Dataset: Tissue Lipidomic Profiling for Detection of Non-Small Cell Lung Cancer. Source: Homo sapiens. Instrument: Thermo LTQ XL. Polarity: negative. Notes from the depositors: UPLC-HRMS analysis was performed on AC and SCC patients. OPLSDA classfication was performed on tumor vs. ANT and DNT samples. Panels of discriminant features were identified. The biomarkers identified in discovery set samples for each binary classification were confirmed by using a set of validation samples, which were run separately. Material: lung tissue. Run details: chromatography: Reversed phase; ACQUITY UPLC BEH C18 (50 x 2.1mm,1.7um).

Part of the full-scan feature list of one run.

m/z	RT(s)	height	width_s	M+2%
119.0234	90	1.5e5	20	-
423.2511	90	1.4e5	9	-
438.2852	90	1.4e5	12	-
117.0177	90	1.4e5	20	-
474.2850	90	1.2e5	7	-
479.2785	90	1.2e5	13	-
245.1020	90	1.1e5	7	-
479.3361	90	9.8e4	13	-
384.3194	90	9.5e4	8	-
349.2411	92	4.6e5	10	-
191.0185	92	4.5e5	27	-
437.3261	92	3.6e5	14	-
507.2716	92	3.5e5	14	-
548.2952	92	3.5e5	17	-
443.3148	92	3.1e5	13	-
242.1753	92	3.1e5	17	-
295.2269	92	2.5e5	13	-
377.2452	92	2.3e5	15	-
826.4870	92	2.1e5	18	-
800.4715	92	2.1e5	12	-
412.3069	92	2.1e5	12	-
190.0133	92	2.1e5	55	-
145.0491	92	2.0e5	17	-
525.3191	92	1.9e5	13	-
165.0179	92	1.7e5	21	-
166.0132	92	1.3e5	24	-
443.3515	92	1.3e5	12	-
842.4819	92	1.2e5	15	-
173.0444	92	1.2e5	21	-
405.2999	92	1.2e5	12	-
341.2688	92	1.0e5	12	-
121.9979	92	8.6e4	17	-
299.2217	92	8.0e4	11	-
452.3138	93	4.1e5	11	-
147.0283	93	4.1e5	21	-
539.3337	93	4.1e5	11	-
370.2948	93	3.2e5	10	-
465.2976	93	2.8e5	10	-
400.2516	93	2.6e5	13	-
375.2297	93	2.3e5	12	-
401.2450	93	2.1e5	14	-
391.2245	93	2.1e5	12	-
485.3826	93	2.0e5	10	-
221.1535	93	1.8e5	20	-
435.3110	93	1.7e5	10	-
562.3506	93	1.7e5	13	-
746.4602	93	1.6e5	12	-
356.2257	93	1.6e5	10	-
534.3186	93	1.5e5	14	-
510.3867	93	1.5e5	9	-
613.3335	93	1.5e5	11	-
479.3724	93	1.4e5	8	-
311.2010	93	1.3e5	17	-
471.3312	93	1.3e5	11	-
498.2910	93	1.3e5	14	-
547.4348	93	1.1e5	9	-
610.2660	93	1.1e5	9	-
411.3108	93	1.0e5	17	-
362.2362	93	9.8e4	9	-
116.9192	93	8.3e4	26	-
147.0014	93	8.1e4	18	-
372.2564	93	7.6e4	11	-
698.9097	93	7.2e4	53	-
163.0135	93	7.0e4	22	-
517.3887	94	5.5e5	10	-
434.2929	94	5.4e5	9	-
339.1990	94	5.4e5	15	-
419.3153	94	4.9e5	15	-
433.3312	94	4.7e5	12	-
453.3577	94	3.8e5	13	-
358.2413	94	3.7e5	14	-
407.3152	94	3.5e5	8	-
187.9405	94	3.5e5	29	-
772.4772	94	3.1e5	8	-
494.3244	94	2.9e5	29	-
459.2934	94	2.7e5	15	-
463.2851	94	2.7e5	13	-
520.4077	94	2.5e5	12	-
844.4977	94	2.3e5	17	-
511.3625	94	2.3e5	12	-
459.3260	94	2.2e5	15	-
635.3774	94	2.2e5	12	-
466.3610	94	2.0e5	20	-
489.3579	94	1.9e5	15	-
483.3681	94	1.9e5	13	-
173.0078	94	1.9e5	19	-
211.0352	94	1.8e5	64	-
229.0342	94	1.7e5	18	-
473.3074	94	1.5e5	18	-
533.2877	94	1.5e5	9	-
480.5986	94	1.5e5	11	-
469.3883	94	1.5e5	12	-
120.3286	94	1.5e5	9	-
426.2899	94	1.5e5	14	-
480.0246	94	1.4e5	12	-
187.0963	94	1.4e5	205	-
183.0298	94	1.4e5	28	-
353.1993	94	1.4e5	18	-
159.0297	94	1.3e5	25	-
152.0086	94	1.2e5	26	-
397.2255	94	1.2e5	8	-
449.3256	94	1.1e5	12	-
324.2620	94	1.1e5	19	-
353.1597	94	1.1e5	17	-
337.2046	94	9.0e4	19	-
124.0057	96	5.6e5	13	-
128.0337	96	5.2e5	18	-
427.2857	96	4.7e5	15	-
325.1835	96	4.4e5	17	-
383.3156	96	4.0e5	13	-
519.4047	96	3.9e5	15	-
491.3728	96	3.6e5	11	-
396.3475	96	3.1e5	8	-
578.3455	96	3.1e5	9	-
667.5320	96	3.0e5	7	-
457.1118	96	2.7e5	9	-
311.1679	96	2.7e5	15	-
665.4019	96	2.4e5	13	-
509.3830	96	2.3e5	17	-
395.3156	96	2.2e5	9	-
155.0083	96	1.9e5	20	-
339.2532	96	1.9e5	9	-
610.3493	96	1.8e5	11	-
784.4762	96	1.7e5	6	-
327.2533	96	1.6e5	11	-
456.1130	96	1.5e5	9	-
804.5074	96	1.4e5	19	-
321.2188	96	1.3e5	15	-
161.0090	96	1.3e5	42	-
213.0038	96	1.2e5	14	-
139.0133	96	1.1e5	17	-
513.4152	96	1.1e5	12	-
533.3832	96	9.7e4	13	-
860.4931	96	9.1e4	10	-
201.1119	96	8.7e4	18	-
447.3478	97	3.6e5	12	-
236.1044	97	3.3e5	20	-
449.2690	97	2.8e5	9	-
819.5020	97	2.7e5	13	-
535.3986	97	2.1e5	15	-
440.3453	97	1.9e5	12	-
430.3323	97	1.9e5	4	-
589.4453	97	1.8e5	15	-
309.1728	97	1.8e5	15	-
454.1130	97	1.6e5	9	-
461.2561	97	1.6e5	8	-
849.4916	97	1.3e5	13	-
484.3188	97	1.2e5	9	-
134.0344	97	1.0e5	40	-
309.2425	97	9.4e4	17	-
146.9597	97	6.8e4	33	-
379.1572	99	5.6e5	8	-
421.3318	99	4.8e5	12	-
573.4506	99	4.6e5	12	-
402.3002	99	2.5e5	7	-
591.4615	99	2.4e5	15	-
455.1117	99	1.8e5	8	-
160.9978	99	1.5e5	201	-
597.3915	99	1.5e5	8	-
484.2121	99	1.3e5	13	-
159.9741	99	1.3e5	17	-
201.0041	99	1.3e5	56	-
122.0344	99	1.1e5	24	-
119.0064	99	1.1e5	13	-
598.3949	99	9.9e4	5	-
565.4457	99	8.8e4	7	-
803.5066	100	2.5e5	18	-
801.4915	100	2.1e5	19	-
802.4886	100	2.1e5	21	-
532.3399	100	1.8e5	12	-
384.3107	100	1.6e5	6	-
833.4931	100	1.2e5	11	-
337.2743	100	1.2e5	11	-
231.0863	100	8.8e4	23	-
386.2723	101	2.0e5	18	-
489.3026	101	1.8e5	7	-
380.3161	101	1.5e5	6	-
126.0010	101	1.5e5	46	-
596.3564	101	1.1e5	9	-
827.5008	101	6.8e4	9	-
653.3005	101	6.3e4	11	-
730.4649	102	1.9e5	9	-
785.4967	102	1.3e5	11	-
873.5152	102	5.8e4	6	-
201.9882	102	4.9e4	28	-
405.2768	104	5.2e5	7	-
444.3143	104	3.5e5	9	-
340.2849	104	1.3e5	7	-
660.4238	104	8.6e4	14	-
232.9306	104	4.9e4	8	-
552.3300	106	4.5e5	14	-
945.6295	106	4.3e5	12	-
987.6776	106	1.6e5	8	-
582.3769	106	1.5e5	14	-
305.2478	106	1.5e5	9	-
116.0790	106	1.3e5	10	-
351.1853	106	1.0e5	6	-
325.2741	106	9.9e4	9	-
619.3826	106	9.3e4	10	-
594.2709	106	8.7e4	8	-
194.0194	106	6.8e4	8	-
646.3921	106	6.4e4	8	-
147.0185	106	5.7e4	14	-
134.8931	107	2.1e5	6	-
580.3970	107	1.2e5	8	-
562.2903	107	1.1e5	10	-
189.0070	107	1.0e5	94	-
494.3593	107	8.3e4	12	-
973.6985	107	7.6e4	9	-
227.0200	107	6.5e4	17	-
756.4811	107	6.5e4	9	-
178.8575	107	5.6e4	12	-
727.3978	107	5.1e4	7	-
967.6120	107	4.3e4	9	-
204.9991	107	4.1e4	14	-
958.9254	108	3.0e5	9	-
532.3007	108	2.3e5	14	-
912.9205	108	1.4e5	9	-
605.3324	108	7.5e4	9	-
135.0185	108	6.0e4	20	-
551.3281	108	5.1e4	7	-
230.0308	108	4.9e4	20	-
539.3342	109	3.4e5	10	-
722.4603	109	6.8e4	11	-
989.6898	109	6.6e4	13	-
565.3508	109	6.1e4	11	-
141.0192	109	5.8e4	16	-
231.9989	109	4.7e4	17	-
224.8022	109	4.7e4	12	-
620.3882	109	4.5e4	10	-
225.0117	111	1.3e5	61	-
470.3303	111	9.8e4	7	-
947.6401	111	8.6e4	13	-
235.9251	111	7.8e4	17	-
144.0440	111	7.2e4	25	-
407.1679	111	4.8e4	13	-
874.5442	111	4.5e4	17	-
606.3752	111	4.0e4	7	-
132.0551	111	4.0e4	10	-
655.3594	113	1.3e5	8	-
606.4129	113	9.5e4	12	-
604.3616	113	7.7e4	17	-
204.0040	113	6.7e4	56	-
738.7880	113	5.8e4	17	-
133.0391	113	5.3e4	14	-
239.0275	113	4.2e4	14	-
346.0550	113	3.9e4	13	-
187.0407	113	3.7e4	13	-
558.3640	114	7.1e4	10	-
250.1441	114	4.6e4	6	-
221.0303	114	3.7e4	6	-
500.3947	114	3.7e4	5	-
179.0448	114	3.6e4	13	-
120.0187	114	3.5e4	10	-
130.0395	115	6.3e4	28	-
142.0395	115	5.4e4	22	-
174.8595	115	5.1e4	12	-
234.0146	115	4.6e4	17	-
213.9883	115	4.4e4	12	-
144.0552	115	4.3e4	10	-
159.9743	115	3.4e4	5	-
609.3609	117	1.6e5	8	-
109.0391	117	5.6e4	8	-
150.9900	117	2.9e4	8	-
313.0778	118	3.2e5	8	-
162.9810	118	6.3e4	34	-
209.0655	118	4.3e4	8	-
165.0394	119	2.5e5	8	-
655.1583	119	2.3e5	7	35
239.0589	119	7.3e4	8	-
223.0274	119	5.1e4	6	-
248.9596	121	2.2e5	15	-
493.2984	121	1.1e5	7	-
949.5271	121	5.9e4	9	-
162.8920	121	5.0e4	19	-
509.2872	122	5.0e5	12	-
483.2717	122	3.6e5	11	-
355.1575	122	3.5e5	12	-
512.3061	122	3.3e5	11	-
463.2875	122	2.9e5	9	-
451.2821	122	2.3e5	10	-
369.3002	122	2.1e5	10	-
541.3730	122	2.1e5	15	-
433.1118	122	1.6e5	10	-
362.2824	122	1.5e5	9	-
431.1117	122	1.4e5	10	-
479.3136	122	1.1e5	7	-
368.3160	122	9.3e4	10	-
394.3316	122	9.2e4	10	-
430.1129	122	8.9e4	10	-
354.3007	122	7.4e4	12	-
211.0825	122	4.4e4	11	-
255.2321	123	4.4e5	16	-
445.3313	123	4.3e5	11	-
435.2872	123	3.9e5	12	-
353.2690	123	2.6e5	9	-
236.1044	123	2.4e5	12	-
367.2635	123	1.8e5	19	-
447.2877	123	1.8e5	8	-
271.2272	123	1.7e5	12	-
405.2771	123	1.3e5	11	-
463.3419	123	1.2e5	10	-
862.5065	123	1.1e5	10	-
589.3727	123	7.6e4	8	-
819.5024	123	7.4e4	7	-
427.1135	123	7.3e4	7	-
390.2678	123	6.9e4	9	-
783.4812	123	6.8e4	10	-
432.1133	123	6.6e4	7	-
323.2584	123	5.8e4	7	-
451.3187	123	5.8e4	5	-
845.5020	123	5.7e4	9	-
825.4908	123	5.4e4	11	-
760.4794	123	5.1e4	6	-
872.5297	123	4.7e4	20	-
467.3730	125	5.1e5	11	-
478.2927	125	4.5e5	10	-
462.2983	125	3.8e5	8	-
419.2559	125	3.8e5	11	-
516.3444	125	3.1e5	10	-
435.3473	125	2.7e5	12	-
511.3991	125	2.4e5	8	-
325.1836	125	2.3e5	19	-
439.3418	125	2.2e5	9	-
495.3683	125	2.2e5	19	-
537.4147	125	2.1e5	11	-
828.5029	125	1.9e5	12	-
801.4914	125	1.7e5	14	-
564.3718	125	1.7e5	8	-
830.5177	125	1.3e5	11	-
473.3042	125	1.3e5	12	-
521.4202	125	1.1e5	14	-
404.2657	125	1.1e5	10	-
851.5072	125	1.1e5	9	-
313.2742	125	1.1e5	17	-
479.3729	125	1.1e5	9	-
311.2012	125	1.0e5	11	-
618.4130	125	1.0e5	10	-
384.2571	125	9.9e4	7	-
351.2898	125	9.5e4	10	-
509.3830	125	9.4e4	11	-
590.3815	125	8.9e4	10	-
489.3578	125	8.7e4	5	-
239.1141	125	8.6e4	10	-
826.4893	125	7.5e4	10	-
399.2747	125	7.3e4	11	-
353.1997	125	7.1e4	21	-
380.2259	125	6.9e4	7	-
475.3263	125	6.6e4	6	-
856.5329	125	6.0e4	12	-
105.0177	125	6.0e4	12	-
160.0502	125	5.2e4	21	-
471.3475	125	5.2e4	8	-
124.0058	126	5.6e5	9	-
452.2769	126	5.6e5	9	-
331.2637	126	4.6e5	10	-
423.3473	126	4.4e5	8	-
493.3890	126	3.7e5	9	-
786.4920	126	3.5e5	9	-
411.3472	126	3.2e5	9	-
397.3314	126	3.2e5	8	-
181.0704	126	2.8e5	11	-
812.5073	126	2.7e5	9	-
591.4620	126	2.7e5	11	-
242.1753	126	2.7e5	10	-
519.4045	126	2.4e5	9	-
770.4959	126	2.3e5	9	-
339.1992	126	2.2e5	16	-
846.5125	126	1.9e5	11	25
573.4513	126	1.9e5	9	-
810.4925	126	1.7e5	11	-
432.3141	126	1.7e5	11	-
421.3316	126	1.7e5	11	-
500.2775	126	1.5e5	9	-
794.4960	126	1.4e5	9	-
509.3281	126	1.4e5	7	-
833.4967	126	1.4e5	14	-
628.3972	126	1.3e5	6	-
110.9836	126	1.3e5	17	-
565.4457	126	1.2e5	7	-
777.4917	126	1.2e5	15	-
634.4084	126	1.1e5	9	-
589.4457	126	1.1e5	8	-
297.2427	126	9.2e4	12	-
453.1298	126	8.3e4	11	-
784.4778	126	8.1e4	11	-
409.3317	126	7.7e4	8	-
644.4287	126	7.6e4	8	-
327.2324	126	7.5e4	8	-
423.3254	126	6.3e4	10	-
838.5226	126	6.2e4	7	-
242.9427	126	6.2e4	7	-
547.4356	126	6.2e4	6	-
171.0186	126	5.9e4	22	-
269.2116	126	5.7e4	11	-
476.3136	126	5.6e4	11	-
283.1908	126	3.7e4	14	-
135.0297	128	5.6e5	8	-
473.3627	128	5.4e5	8	-
774.4912	128	3.2e5	7	-
